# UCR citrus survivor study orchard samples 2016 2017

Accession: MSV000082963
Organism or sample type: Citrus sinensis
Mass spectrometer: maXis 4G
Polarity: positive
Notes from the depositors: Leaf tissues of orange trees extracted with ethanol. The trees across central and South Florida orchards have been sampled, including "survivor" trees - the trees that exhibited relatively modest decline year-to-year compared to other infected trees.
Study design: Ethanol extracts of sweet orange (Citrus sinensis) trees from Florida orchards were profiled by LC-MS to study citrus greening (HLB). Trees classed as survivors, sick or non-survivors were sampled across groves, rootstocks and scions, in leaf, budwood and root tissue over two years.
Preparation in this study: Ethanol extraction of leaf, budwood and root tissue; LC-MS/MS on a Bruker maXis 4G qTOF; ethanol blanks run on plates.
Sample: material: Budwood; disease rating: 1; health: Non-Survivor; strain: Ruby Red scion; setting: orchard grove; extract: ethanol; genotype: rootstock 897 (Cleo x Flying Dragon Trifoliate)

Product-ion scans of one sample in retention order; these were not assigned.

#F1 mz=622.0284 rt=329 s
133.0861 | 42; 212.9293 | 60; 225.9114 | 48; 282.8727 | 46; 291.9154 | 42; 309.9590 | 52; 337.1226 | 49; 349.9725 | 58; 352.9468 | 76; 393.9786 | 94; 415.9791 | 51; 425.0912 | 42; 432.8511 | 42; 435.9775 | 42; 475.9928 | 79; 539.9913 | 136; 590.4999 | 45; 622.0319 | 999

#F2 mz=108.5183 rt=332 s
87.0043 | 999; 96.0099 | 432; 97.0132 | 270

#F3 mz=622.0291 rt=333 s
125.9983 | 72; 133.0879 | 56; 227.1296 | 98; 243.9401 | 105; 245.1206 | 69; 245.9329 | 74; 274.9321 | 60; 349.9641 | 56; 374.1931 | 105; 413.9719 | 134; 472.7770 | 56; 515.8184 | 56; 540.0067 | 161; 540.9947 | 51; 558.0327 | 85; 618.3411 | 51; 619.3128 | 76; 622.0242 | 999

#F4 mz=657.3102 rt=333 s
124.0779 | 25; 169.0845 | 29; 187.0934 | 39; 219.9595 | 30; 227.0985 | 34; 245.1404 | 64; 246.1483 | 35; 247.1468 | 30; 256.1827 | 34; 320.1984 | 28; 413.1843 | 125; 414.1834 | 55; 431.2197 | 35; 453.2087 | 50; 551.8075 | 29; 561.2926 | 29; 654.3663 | 33; 657.3091 | 999

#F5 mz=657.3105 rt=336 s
85.9040 | 18; 129.0578 | 16; 169.0855 | 41; 187.0986 | 30; 188.0992 | 37; 201.0553 | 16; 209.0835 | 18; 245.1453 | 29; 310.9778 | 21; 337.1047 | 36; 342.8780 | 17; 406.8009 | 16; 413.1778 | 115; 432.2510 | 20; 453.2131 | 45; 482.8644 | 16; 595.8729 | 16; 657.3099 | 999

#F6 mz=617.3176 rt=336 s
111.0460 | 138; 123.0793 | 119; 129.0625 | 104; 169.0853 | 133; 177.1108 | 90; 187.0961 | 277; 188.0960 | 76; 227.1024 | 79; 227.1287 | 265; 230.1401 | 85; 245.1368 | 192; 373.1882 | 181; 411.9797 | 113; 473.1111 | 104; 540.0140 | 102; 559.2645 | 141; 594.9692 | 93; 617.3209 | 999

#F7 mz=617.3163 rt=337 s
130.0642 | 98; 135.0057 | 75; 141.0948 | 119; 168.9939 | 88; 187.0951 | 196; 204.9785 | 81; 227.1252 | 91; 245.1434 | 102; 316.9352 | 112; 367.9503 | 81; 373.1860 | 186; 401.1295 | 119; 420.8528 | 85; 431.2216 | 102; 457.9820 | 78; 508.0701 | 125; 559.2767 | 125; 617.3200 | 999

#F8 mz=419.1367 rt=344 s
242.9153 | 63; 251.9364 | 59; 270.0907 | 86; 288.9290 | 67; 313.1986 | 63; 314.0374 | 59; 318.0415 | 69; 325.0673 | 76; 331.0435 | 72; 347.8591 | 59; 356.0297 | 72; 361.0941 | 124; 371.0791 | 84; 389.0861 | 290; 390.0872 | 72; 404.1054 | 147; 417.2155 | 109; 419.1324 | 999

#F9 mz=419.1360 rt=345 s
165.0584 | 171; 192.0801 | 119; 194.8545 | 99; 205.0087 | 107; 259.0222 | 103; 287.0606 | 107; 324.0394 | 107; 329.0630 | 107; 334.8438 | 103; 337.2007 | 183; 346.0704 | 119; 361.0857 | 195; 389.0863 | 458; 390.0868 | 239; 391.0917 | 155; 394.8332 | 131; 404.1064 | 199; 417.2173 | 999

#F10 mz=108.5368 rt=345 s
77.9922 | 353; 87.0062 | 585; 96.0084 | 999; 96.1343 | 111

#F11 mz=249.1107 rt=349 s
216.0316 | 98; 225.0045 | 57; 231.9891 | 86; 249.1088 | 999

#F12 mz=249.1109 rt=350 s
167.9268 | 72; 190.9494 | 82; 195.0147 | 140; 199.0108 | 39; 247.1614 | 88; 249.1122 | 999

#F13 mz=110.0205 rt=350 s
87.0059 | 999; 90.9475 | 57; 96.0117 | 100; 97.0098 | 121; 98.0150 | 232; 99.0129 | 421; 103.1102 | 50

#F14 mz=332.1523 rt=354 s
79.0224 | 84; 112.9123 | 60; 134.9985 | 50; 135.1204 | 145; 136.1200 | 60; 149.0615 | 999; 177.0383 | 97; 221.0364 | 45; 253.9753 | 50; 256.9952 | 53; 259.1270 | 84; 266.8969 | 50; 277.2195 | 116; 279.2257 | 58; 284.9329 | 50; 297.1461 | 50; 317.3118 | 74; 318.9154 | 58

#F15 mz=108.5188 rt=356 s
87.0050 | 999; 96.0110 | 783

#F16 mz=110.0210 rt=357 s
87.0032 | 977; 90.0012 | 81; 95.0133 | 154; 96.0108 | 999; 98.0147 | 485; 99.0127 | 162; 99.9472 | 140; 105.0177 | 184

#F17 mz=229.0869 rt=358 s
112.1015 | 541; 124.1213 | 708; 156.1389 | 437; 159.0407 | 999; 173.0622 | 520; 175.0435 | 375; 181.9496 | 666; 186.9476 | 937; 187.0696 | 479; 204.9680 | 437; 206.0370 | 437; 223.9025 | 604

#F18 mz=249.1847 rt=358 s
124.0924 | 137; 134.9858 | 79; 135.0823 | 125; 149.1339 | 87; 155.0847 | 117; 184.9467 | 58; 195.0488 | 108; 197.0189 | 54; 205.1212 | 100; 224.9465 | 75; 231.1057 | 96; 232.9960 | 67; 249.1830 | 999

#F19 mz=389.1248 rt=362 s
200.0447 | 67; 272.9842 | 74; 289.9134 | 78; 297.0388 | 74; 318.9772 | 92; 329.0297 | 109; 330.9325 | 95; 343.0434 | 99; 344.0495 | 64; 356.0965 | 74; 359.0764 | 600; 363.8658 | 95; 365.0486 | 85; 366.8914 | 95; 374.0930 | 166; 375.0957 | 74; 387.3162 | 67; 389.1224 | 999

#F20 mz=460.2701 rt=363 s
91.0539 | 31; 118.0744 | 36; 119.0861 | 859; 120.0936 | 76; 133.0694 | 76; 135.0818 | 212; 136.0872 | 54; 147.0717 | 36; 271.2741 | 39; 281.1376 | 228; 295.1317 | 32; 331.1790 | 31; 397.2110 | 78; 415.1636 | 54; 415.2112 | 999; 416.2141 | 120; 417.9450 | 33; 460.2711 | 545

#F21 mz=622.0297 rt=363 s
117.0928 | 30; 184.9712 | 33; 204.9754 | 54; 244.9445 | 41; 248.9136 | 32; 370.0136 | 41; 370.8310 | 35; 413.9861 | 45; 426.1599 | 36; 437.1920 | 101; 438.1929 | 32; 492.8894 | 32; 539.9974 | 74; 551.5179 | 45; 558.0022 | 39; 601.0418 | 33; 601.9013 | 35; 622.0289 | 999

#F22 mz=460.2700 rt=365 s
119.0864 | 999; 120.0902 | 153; 129.0577 | 34; 135.0822 | 315; 147.0654 | 61; 281.1390 | 180; 282.1428 | 32; 415.2146 | 470; 416.2223 | 122; 417.2159 | 52; 460.2704 | 465

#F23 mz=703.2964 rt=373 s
482.1562 | 36; 483.1701 | 42; 496.1636 | 34; 497.1762 | 173; 498.1828 | 44; 537.2998 | 61; 556.2020 | 79; 557.2078 | 41; 629.2429 | 50; 657.2628 | 197; 658.2548 | 198; 659.2357 | 48; 685.2696 | 37; 686.2900 | 41; 699.3574 | 162; 700.3606 | 318; 701.3677 | 124; 703.2968 | 999

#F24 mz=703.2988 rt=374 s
482.1535 | 40; 483.1638 | 81; 497.1834 | 212; 498.1898 | 94; 537.3117 | 50; 538.3146 | 46; 542.1819 | 42; 556.1980 | 46; 629.2318 | 56; 630.2304 | 40; 657.2545 | 130; 658.2626 | 126; 659.2567 | 86; 685.2917 | 74; 699.3586 | 289; 700.3604 | 314; 701.3657 | 117; 703.2971 | 999

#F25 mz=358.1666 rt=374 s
131.0022 | 120; 132.0261 | 68; 156.0354 | 177; 163.0747 | 111; 182.0362 | 91; 192.0487 | 86; 220.9301 | 63; 228.0562 | 163; 237.0646 | 74; 276.9306 | 66; 293.0597 | 134; 309.9827 | 77; 311.0621 | 100; 331.1197 | 63; 335.1443 | 88; 335.1881 | 91; 353.1521 | 97; 358.1640 | 999

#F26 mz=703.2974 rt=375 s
371.1133 | 26; 389.1201 | 31; 471.1469 | 30; 483.1674 | 54; 497.1786 | 88; 556.2043 | 38; 557.2063 | 45; 629.2333 | 30; 630.2339 | 36; 657.2592 | 76; 658.2042 | 39; 658.2603 | 80; 659.2581 | 102; 660.2634 | 28; 685.2809 | 47; 699.3588 | 119; 700.3622 | 185; 703.2979 | 999

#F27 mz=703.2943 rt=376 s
371.1147 | 334; 372.1125 | 100; 389.1179 | 105; 408.1544 | 55; 447.2099 | 63; 483.1725 | 63; 497.1816 | 117; 515.1898 | 60; 557.1963 | 87; 601.0049 | 53; 629.2236 | 63; 629.5538 | 65; 630.2482 | 70; 657.2651 | 68; 658.2583 | 155; 659.2801 | 67; 700.3731 | 62; 703.2972 | 999

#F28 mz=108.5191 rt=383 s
86.0073 | 108; 87.0054 | 538; 96.0099 | 210; 97.4479 | 94; 98.5133 | 999; 100.5338 | 52

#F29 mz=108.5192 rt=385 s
77.9999 | 322; 87.0064 | 999; 99.0119 | 223; 105.0107 | 264

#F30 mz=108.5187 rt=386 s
87.0052 | 999; 90.9045 | 333; 94.0108 | 509; 98.0126 | 450; 104.0179 | 685

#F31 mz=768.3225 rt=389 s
81.0726 | 270; 97.0635 | 135; 135.1184 | 181; 153.1299 | 711; 211.0283 | 124; 389.0963 | 263; 419.1335 | 999; 420.1456 | 132; 441.1135 | 121; 496.3544 | 139; 504.1453 | 149; 517.0928 | 110; 532.1435 | 199; 536.1502 | 146; 563.1612 | 124; 581.1648 | 110; 638.6492 | 139; 768.3250 | 544

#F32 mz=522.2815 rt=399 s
98.9829 | 33; 123.1249 | 34; 150.1256 | 42; 161.1327 | 34; 209.0656 | 34; 263.2293 | 39; 320.9177 | 31; 337.1836 | 42; 337.2745 | 999; 338.2751 | 209; 339.2801 | 41; 433.0953 | 31; 447.5300 | 42; 509.9930 | 31; 522.2801 | 113

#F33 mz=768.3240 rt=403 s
135.1153 | 204; 139.0181 | 75; 153.1286 | 833; 233.0818 | 84; 269.0455 | 70; 275.7901 | 80; 377.1447 | 152; 386.1003 | 108; 386.1917 | 80; 389.0871 | 108; 401.1245 | 999; 402.1216 | 119; 419.1336 | 386; 420.1415 | 138; 501.1996 | 72; 621.1586 | 68; 626.7419 | 70; 768.3348 | 91

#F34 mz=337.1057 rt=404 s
107.0848 | 74; 119.0665 | 38; 153.0613 | 33; 177.0567 | 41; 187.0248 | 27; 203.0420 | 29; 212.2327 | 34; 215.0436 | 47; 224.9015 | 28; 244.9322 | 38; 290.9893 | 39; 298.8989 | 31; 306.9741 | 35; 308.8884 | 50; 310.9481 | 51; 335.1253 | 35; 335.2658 | 31; 337.1045 | 999

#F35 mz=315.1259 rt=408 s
120.0920 | 102; 149.0608 | 999; 167.0316 | 59; 170.0916 | 72; 172.0876 | 95; 187.1079 | 107; 204.9341 | 49; 206.9378 | 79; 234.8511 | 69; 237.0499 | 54; 262.8850 | 72; 267.9229 | 54; 271.1223 | 51; 285.9306 | 49; 289.9196 | 66; 292.9290 | 49; 313.1433 | 61; 313.1757 | 66

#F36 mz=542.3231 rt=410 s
83.0842 | 108; 146.9811 | 233; 175.9500 | 92; 193.0859 | 108; 329.2567 | 95; 337.1849 | 92; 337.2760 | 187; 338.2777 | 279; 395.4720 | 102; 483.2482 | 291; 484.2530 | 167; 498.4900 | 134; 507.5100 | 328; 510.0058 | 203; 539.1960 | 92; 539.3071 | 131; 539.3713 | 102; 542.3203 | 999

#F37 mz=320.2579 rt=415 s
120.9887 | 70; 152.1174 | 99; 198.9814 | 124; 216.9664 | 78; 220.1994 | 87; 226.8453 | 99; 231.9502 | 87; 232.9167 | 95; 258.8794 | 91; 260.9425 | 107; 272.8722 | 54; 274.8961 | 66; 274.9300 | 132; 297.0242 | 83; 297.6900 | 186; 318.2416 | 78; 320.2579 | 999

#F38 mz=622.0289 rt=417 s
247.9331 | 66; 251.9273 | 52; 287.9442 | 76; 303.9492 | 54; 309.2088 | 54; 369.2121 | 58; 393.9588 | 107; 395.9604 | 113; 416.9644 | 64; 475.0834 | 90; 476.1165 | 54; 528.0151 | 86; 530.8739 | 60; 540.0090 | 64; 542.7023 | 56; 566.9104 | 56; 580.2803 | 58; 622.0310 | 999

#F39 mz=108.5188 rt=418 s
87.0060 | 252; 96.0120 | 361; 97.5091 | 99; 98.5126 | 999; 99.0190 | 119; 100.7917 | 48

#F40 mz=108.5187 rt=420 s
87.0041 | 487; 95.0137 | 252; 96.0110 | 999; 105.0153 | 252

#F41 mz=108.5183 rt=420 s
87.0027 | 937; 95.0138 | 458; 95.9963 | 458; 96.0138 | 728; 98.0123 | 999; 106.0092 | 728; 106.9609 | 354

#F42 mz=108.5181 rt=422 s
77.9992 | 244; 86.0077 | 92; 87.0045 | 999; 96.0104 | 442; 96.0319 | 282

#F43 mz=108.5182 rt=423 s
87.0056 | 302; 89.5122 | 104; 95.0123 | 62; 95.5096 | 87; 96.0117 | 116; 98.5129 | 999; 105.5224 | 87; 108.5173 | 68

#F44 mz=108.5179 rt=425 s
86.0095 | 330; 87.0068 | 999; 96.0085 | 311; 98.0103 | 311; 99.9499 | 189; 105.0132 | 236

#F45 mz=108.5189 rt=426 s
82.0043 | 370; 87.0048 | 999; 95.0126 | 479; 96.0097 | 493; 100.1344 | 301

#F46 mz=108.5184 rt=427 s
86.5058 | 87; 87.0050 | 449; 96.0091 | 113; 97.0100 | 113; 97.5164 | 124; 98.5130 | 999

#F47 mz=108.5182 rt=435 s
87.0033 | 335; 96.0098 | 227; 97.5145 | 199; 98.4583 | 70; 98.5119 | 999; 99.5182 | 80

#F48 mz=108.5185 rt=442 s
86.0089 | 113; 87.0055 | 308; 88.5046 | 48; 95.5092 | 62; 96.0097 | 212; 96.1742 | 99; 97.5149 | 209; 98.5113 | 999; 99.6360 | 90

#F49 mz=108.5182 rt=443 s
87.0052 | 150; 96.0100 | 45; 97.4862 | 91; 97.5153 | 53; 98.5131 | 999; 108.5165 | 124

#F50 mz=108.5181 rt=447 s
76.9989 | 192; 87.0043 | 999; 96.0095 | 766; 105.0235 | 301

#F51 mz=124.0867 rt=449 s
84.9611 | 145; 99.9401 | 78; 124.0857 | 999

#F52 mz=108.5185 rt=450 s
86.0138 | 196; 87.0052 | 999; 88.0242 | 135; 96.0069 | 443; 104.0380 | 152; 105.0140 | 208

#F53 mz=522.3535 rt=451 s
104.1025 | 80; 121.1061 | 38; 125.0003 | 107; 130.0386 | 35; 184.0752 | 535; 185.0779 | 135; 208.8959 | 38; 208.9316 | 35; 305.0020 | 40; 339.2880 | 47; 437.1892 | 45; 451.4895 | 43; 473.2087 | 45; 479.1984 | 42; 498.9856 | 40; 507.5162 | 95; 516.5153 | 53; 522.3548 | 999

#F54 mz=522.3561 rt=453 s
86.0981 | 101; 98.9828 | 105; 104.1099 | 263; 105.1119 | 105; 125.0014 | 252; 184.0751 | 999; 342.8466 | 116; 435.1884 | 108; 440.9747 | 108; 471.2057 | 124; 478.3954 | 108; 484.8660 | 120; 498.4982 | 124; 498.7365 | 213; 504.3329 | 151; 507.5030 | 244; 516.4919 | 147; 522.3542 | 813

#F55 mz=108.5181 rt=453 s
87.0161 | 157; 88.6582 | 49; 96.0087 | 354; 97.5214 | 206; 98.5136 | 999; 98.6082 | 166; 99.0096 | 107; 108.5174 | 117

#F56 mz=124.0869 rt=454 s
84.9592 | 38; 95.0515 | 51; 121.9518 | 43; 124.0856 | 999

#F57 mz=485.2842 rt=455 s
140.0641 | 140; 148.9990 | 211; 173.0205 | 126; 197.0028 | 112; 276.9655 | 153; 313.2748 | 999; 314.2834 | 135; 339.1309 | 126; 354.8925 | 144; 381.1283 | 149; 419.1757 | 158; 426.9074 | 144; 439.0422 | 144; 442.2051 | 274; 444.1856 | 140; 449.1779 | 130; 449.2762 | 130; 483.2451 | 391

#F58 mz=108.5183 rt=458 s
86.0261 | 366; 87.0056 | 985; 96.0105 | 999; 99.0138 | 436; 105.0128 | 492

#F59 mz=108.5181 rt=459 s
87.0053 | 999; 91.0506 | 126; 96.0084 | 539; 97.9997 | 144

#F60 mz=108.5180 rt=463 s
87.0064 | 643; 95.9819 | 438; 96.0073 | 999; 105.0103 | 410

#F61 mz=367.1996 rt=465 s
98.9841 | 406; 124.9381 | 134; 149.1322 | 89; 211.1117 | 102; 211.9412 | 85; 220.9422 | 69; 229.0424 | 114; 229.0688 | 77; 255.0735 | 158; 264.8748 | 138; 273.0923 | 77; 278.0151 | 73; 306.9200 | 175; 307.2648 | 97; 312.1245 | 102; 333.2095 | 77; 365.1357 | 138; 367.2018 | 999

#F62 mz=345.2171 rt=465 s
84.9619 | 31; 98.9840 | 32; 120.9681 | 206; 123.1160 | 32; 138.9747 | 23; 217.9922 | 13; 233.0902 | 241; 234.0959 | 20; 251.1044 | 27; 280.1989 | 21; 321.0842 | 17; 326.0983 | 28; 343.2328 | 23; 345.2152 | 999

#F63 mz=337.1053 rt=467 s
98.9853 | 662; 105.0338 | 46; 118.0001 | 68; 175.0356 | 78; 211.1019 | 100; 212.0403 | 34; 212.8646 | 56; 230.0725 | 49; 262.8920 | 68; 275.1334 | 34; 289.1404 | 76; 289.8734 | 64; 293.0204 | 78; 311.1964 | 95; 311.9469 | 61; 323.2238 | 51; 326.9502 | 44; 337.1024 | 999

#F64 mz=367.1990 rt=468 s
98.9847 | 337; 142.9497 | 216; 143.9512 | 79; 233.2722 | 115; 255.0767 | 144; 257.1399 | 65; 270.0351 | 92; 273.0811 | 65; 275.1530 | 226; 298.1847 | 62; 307.2650 | 65; 343.0417 | 98; 365.1342 | 213; 367.2016 | 999

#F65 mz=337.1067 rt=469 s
90.9781 | 27; 98.9506 | 23; 98.9861 | 262; 101.0714 | 24; 113.1312 | 102; 176.9845 | 24; 225.0325 | 21; 227.0637 | 20; 243.0662 | 20; 275.9499 | 21; 287.1252 | 21; 295.8412 | 24; 296.1117 | 22; 315.1107 | 20; 323.2281 | 27; 324.3568 | 22; 332.1372 | 25; 337.1050 | 999

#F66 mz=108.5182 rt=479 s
90.9021 | 62; 95.5137 | 98; 98.5139 | 999; 106.5216 | 69

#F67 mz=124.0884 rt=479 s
105.0695 | 95; 107.0536 | 66; 119.9479 | 66; 124.0873 | 999

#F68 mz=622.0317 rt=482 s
132.9865 | 82; 182.9713 | 55; 219.1869 | 61; 232.9269 | 48; 246.9261 | 46; 288.9174 | 57; 310.9281 | 63; 313.2111 | 55; 359.7784 | 69; 371.9757 | 57; 393.9803 | 57; 398.0969 | 69; 477.9875 | 97; 501.1674 | 101; 540.0057 | 153; 577.1118 | 65; 613.2240 | 86; 622.0256 | 999

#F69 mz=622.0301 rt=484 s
157.0988 | 50; 167.9945 | 56; 227.1089 | 52; 250.9270 | 48; 274.9471 | 77; 287.8492 | 59; 292.9046 | 52; 311.9377 | 42; 324.9684 | 46; 329.9643 | 42; 351.9575 | 40; 364.8519 | 58; 413.9747 | 92; 473.1993 | 40; 476.4018 | 40; 559.1847 | 109; 590.2128 | 44; 622.0258 | 999

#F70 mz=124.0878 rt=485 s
84.9623 | 56; 116.9735 | 44; 124.0856 | 999

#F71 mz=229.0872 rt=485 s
119.9759 | 116; 135.9462 | 120; 146.9633 | 134; 156.9995 | 83; 157.9690 | 120; 163.9617 | 88; 164.0861 | 111; 175.0676 | 55; 176.0433 | 120; 181.9543 | 245; 182.9513 | 116; 186.9564 | 148; 187.1253 | 185; 187.9953 | 79; 203.0332 | 120; 204.9678 | 310; 229.0851 | 999

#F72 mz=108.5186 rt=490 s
86.0057 | 360; 87.0048 | 999; 96.0111 | 979; 98.0164 | 278; 105.0147 | 577

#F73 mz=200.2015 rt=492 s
91.0190 | 32; 114.9717 | 52; 158.9603 | 119; 167.0606 | 32; 176.9710 | 78; 182.1871 | 75; 194.9850 | 84; 200.2035 | 999

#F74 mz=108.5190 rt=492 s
86.0056 | 599; 87.0052 | 999; 96.0087 | 830; 97.9764 | 184; 98.0144 | 492; 98.8558 | 307
